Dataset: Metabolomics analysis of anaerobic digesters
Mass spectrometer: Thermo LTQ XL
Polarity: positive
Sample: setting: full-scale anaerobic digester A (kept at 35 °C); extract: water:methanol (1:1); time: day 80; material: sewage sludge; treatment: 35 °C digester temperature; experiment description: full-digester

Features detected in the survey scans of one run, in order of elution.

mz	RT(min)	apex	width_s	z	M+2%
158.985	16.36	1.7e4	12	-	-
163.132	16.36	8.1e3	13	-	-
105.042	16.38	9.8e3	7	-	-
177.006	16.38	8.6e3	13	-	-
391.284	16.39	1.4e4	22	-	-
239.106	16.39	8.4e3	17	-	-
200.013	16.39	8.2e3	13	-	-
158.996	16.41	3.0e5	14	-	-
165.050	16.41	1.2e4	20	-	-
81.520	16.41	9.8e3	23	-	-
164.122	16.41	7.9e3	6	-	-
158.012	16.42	1.6e5	44	-	-
146.094	16.42	2.2e4	7	-	-
77.071	16.42	1.8e4	26	-	-
326.067	16.42	1.6e4	26	-	-
256.950	16.44	1.2e4	10	-	-
181.978	16.47	2.9e4	64	-	-
98.975	16.47	2.8e4	16	-	-
323.954	16.47	8.6e3	10	-	-
200.996	16.47	7.9e3	16	-	-
458.347	16.48	1.8e4	21	-	-
277.477	16.48	1.1e4	21	-	-
202.019	16.48	8.3e3	8	-	-
158.985	16.50	2.0e4	4	-	-
167.110	16.50	9.0e3	4	-	-
99.091	16.50	7.8e3	11	-	-
261.130	16.51	8.0e3	10	-	-
105.042	16.53	1.9e4	23	-	-
77.071	16.53	1.8e4	25	-	-
223.010	16.53	1.0e4	9	-	-
65.019	16.53	9.3e3	12	-	-
415.324	16.53	8.4e3	10	-	-
60.057	16.54	1.3e4	7	-	-
164.079	16.54	1.1e4	6	-	-
139.990	16.54	1.0e4	20	-	-
163.132	16.54	9.8e3	29	-	-
262.981	16.54	9.5e3	9	-	-
195.122	16.54	9.3e3	26	-	-
194.678	16.54	8.1e3	43	-	-
287.117	16.56	8.4e4	21	-	-
200.018	16.56	2.5e4	38	-	-
180.950	16.56	1.2e4	37	-	-
212.086	16.56	8.7e3	13	-	-
180.978	16.57	8.0e4	71	-	-
208.990	16.57	3.6e4	92	-	-
166.966	16.57	1.1e4	73	-	-
240.015	16.57	1.1e4	12	-	-
165.107	16.58	1.5e4	7	-	-
325.069	16.58	1.3e4	12	-	-
256.952	16.58	1.2e4	12	-	-
219.017	16.60	3.0e5	4	-	-
164.106	16.60	4.7e4	6	-	-
150.094	16.60	1.1e4	65	-	-
243.287	16.60	1.1e4	13	-	-
507.328	16.62	1.4e4	70	-	-
90.525	16.62	1.1e4	21	-	-
274.274	16.62	9.2e3	5	-	-
305.157	16.62	7.8e3	9	-	-
158.996	16.63	2.9e5	19	-	-
182.947	16.63	1.3e4	47	-	-
172.152	16.63	1.0e4	7	-	-
164.140	16.64	1.5e4	31	-	-
83.060	16.66	9.6e3	15	-	-
98.975	16.67	2.0e4	13	-	-
164.079	16.67	1.5e4	22	-	-
223.010	16.67	1.1e4	13	-	-
165.115	16.67	9.5e3	8	-	-
109.076	16.67	9.1e3	14	-	-
100.112	16.67	7.6e3	8	-	-
219.017	16.69	3.0e5	66	-	-
99.091	16.69	7.7e3	7	-	-
146.980	16.70	2.9e4	26	-	-
118.086	16.70	2.8e4	50	-	-
104.107	16.70	1.9e4	4	-	-
105.042	16.70	1.6e4	4	-	-
207.159	16.70	1.2e4	12	-	-
65.019	16.70	8.6e3	23	-	-
228.494	16.70	8.1e3	11	-	-
237.944	16.70	7.5e3	14	-	-
164.107	16.72	6.4e4	27	-	-
237.979	16.72	1.4e4	42	-	-
358.012	16.72	9.5e3	15	-	-
117.113	16.72	8.7e3	5	-	-
257.967	16.72	8.6e3	13	-	-
164.103	16.76	2.2e4	17	-	-
326.067	16.76	1.5e4	17	-	-
191.022	16.76	1.1e4	8	-	-
117.113	16.76	1.1e4	25	-	-
130.058	16.76	8.6e3	6	-	-
200.031	16.76	7.8e3	18	-	-
165.109	16.78	2.2e5	20	-	-
180.994	16.78	2.6e4	13	-	-
139.990	16.78	1.1e4	37	-	-
298.994	16.78	1.0e4	25	-	-
144.981	16.79	4.9e4	270	-	-
225.002	16.79	1.8e4	52	-	-
204.141	16.79	1.4e4	32	-	-
141.965	16.79	9.9e3	8	-	-
157.997	16.79	9.0e3	21	-	-
391.224	16.79	8.6e3	11	-	-
